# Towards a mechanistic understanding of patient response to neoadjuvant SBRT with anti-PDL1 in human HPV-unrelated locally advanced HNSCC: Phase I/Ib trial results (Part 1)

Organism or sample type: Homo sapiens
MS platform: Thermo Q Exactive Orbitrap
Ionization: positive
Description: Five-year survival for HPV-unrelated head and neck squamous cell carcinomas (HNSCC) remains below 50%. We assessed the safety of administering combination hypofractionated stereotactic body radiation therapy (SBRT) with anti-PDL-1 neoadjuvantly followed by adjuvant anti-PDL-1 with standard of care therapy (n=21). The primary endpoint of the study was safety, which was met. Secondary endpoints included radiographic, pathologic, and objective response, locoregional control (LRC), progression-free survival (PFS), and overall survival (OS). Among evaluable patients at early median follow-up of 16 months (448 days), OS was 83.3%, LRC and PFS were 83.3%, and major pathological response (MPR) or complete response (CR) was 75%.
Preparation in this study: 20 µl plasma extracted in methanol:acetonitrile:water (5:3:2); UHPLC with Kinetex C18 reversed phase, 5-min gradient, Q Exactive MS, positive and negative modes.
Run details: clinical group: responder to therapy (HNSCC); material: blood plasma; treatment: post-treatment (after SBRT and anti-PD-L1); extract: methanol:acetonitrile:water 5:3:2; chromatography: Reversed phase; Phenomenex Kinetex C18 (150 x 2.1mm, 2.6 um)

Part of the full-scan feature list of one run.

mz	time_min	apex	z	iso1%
352.016	4.70	3.1e4	-	-
539.145	4.70	2.9e4	-	-
236.090	4.70	2.6e4	-	-
172.206	4.70	2.2e4	-	-
180.087	4.70	2.1e4	-	-
338.017	4.71	3.7e4	-	-
150.027	4.71	2.9e4	-	-
141.983	4.71	2.9e4	-	-
388.046	4.71	2.8e4	-	-
83.038	4.72	3.4e4	-	-
112.076	4.73	2.2e5	-	-
138.091	4.73	8.3e4	-	-
126.091	4.73	7.8e4	-	-
94.066	4.73	5.3e4	-	-
81.034	4.73	5.2e4	-	-
144.048	4.73	4.2e4	-	-
134.060	4.73	3.3e4	-	-
154.123	4.73	3.2e4	-	-
179.107	4.73	2.8e4	-	-
122.060	4.74	2.7e5	-	-
102.092	4.74	2.2e5	-	-
154.086	4.74	2.2e5	-	-
128.107	4.74	1.5e5	-	-
109.029	4.74	1.4e5	-	-
124.076	4.74	1.4e5	-	-
140.071	4.74	1.3e5	-	-
142.123	4.74	9.3e4	-	-
355.025	4.74	9.2e4	-	-
156.102	4.74	8.3e4	-	-
95.061	4.74	7.5e4	-	-
109.076	4.74	7.4e4	-	-
180.102	4.74	7.2e4	-	-
137.071	4.74	7.1e4	-	-
164.071	4.74	5.2e4	-	-
150.091	4.74	4.5e4	-	-
353.026	4.74	4.3e4	-	-
151.087	4.74	4.3e4	-	-
85.048	4.74	3.9e4	-	-
242.982	4.74	3.8e4	-	-
76.077	4.74	3.6e4	-	-
116.002	4.74	3.4e4	-	-
125.003	4.74	3.4e4	-	-
146.030	4.74	3.4e4	-	-
125.043	4.74	3.3e4	-	-
181.988	4.74	3.2e4	-	-
224.128	4.74	3.1e4	-	-
152.036	4.74	3.1e4	-	-
116.043	4.74	2.6e4	-	-
150.055	4.74	5.7e4	-	-
88.113	4.74	5.1e4	-	-
146.060	4.74	3.5e4	-	-
80.025	4.74	3.3e4	-	-
69.071	4.74	3.1e4	-	-
159.065	4.74	3.1e4	-	-
207.032	4.74	2.8e4	-	-
612.161	4.74	2.7e4	-	-
185.081	4.74	2.3e4	-	-
510.186	4.76	3.4e4	-	-
121.040	4.76	3.3e4	-	-
353.010	4.76	3.2e4	-	-
538.165	4.76	3.1e4	-	-
114.972	4.76	2.6e4	-	-
188.128	4.76	2.4e4	-	-
169.097	4.76	3.1e4	-	-
660.082	4.76	2.4e4	-	-
70.041	4.77	3.1e4	-	-
75.101	4.77	3.1e4	-	-
374.098	4.77	2.7e4	-	-
667.175	4.78	3.2e4	-	-
188.092	4.79	2.4e4	-	-
118.065	4.79	2.3e4	-	-
357.066	4.79	3.0e4	-	-
150.027	4.80	3.1e4	-	-
213.148	4.80	2.8e4	-	-
181.026	4.80	2.5e4	-	-
269.247	4.81	3.0e4	-	-
168.123	4.81	2.7e4	-	-
521.118	4.81	2.6e4	-	-
359.028	4.81	2.6e4	-	-
429.089	4.81	2.3e4	-	-
162.112	4.81	2.1e4	-	-
183.065	4.81	2.1e4	-	-
211.169	4.82	3.3e4	-	-
482.154	4.82	2.6e4	-	-
200.092	4.82	2.6e4	-	-
629.154	4.82	2.3e4	-	-
152.036	4.84	2.7e4	-	-
154.123	4.84	2.5e4	-	-
85.048	4.84	2.2e4	-	-
237.221	4.84	3.5e4	-	-
263.087	4.84	3.1e4	-	-
70.041	4.84	2.8e4	-	-
176.030	4.84	2.4e4	-	-
225.185	4.84	2.3e4	-	-
112.067	4.84	2.3e4	-	-
167.143	4.84	2.2e4	-	-
212.092	4.84	2.0e4	-	-
297.243	4.85	2.8e4	-	-
658.223	4.85	2.7e4	-	-
133.975	4.85	2.5e4	-	-
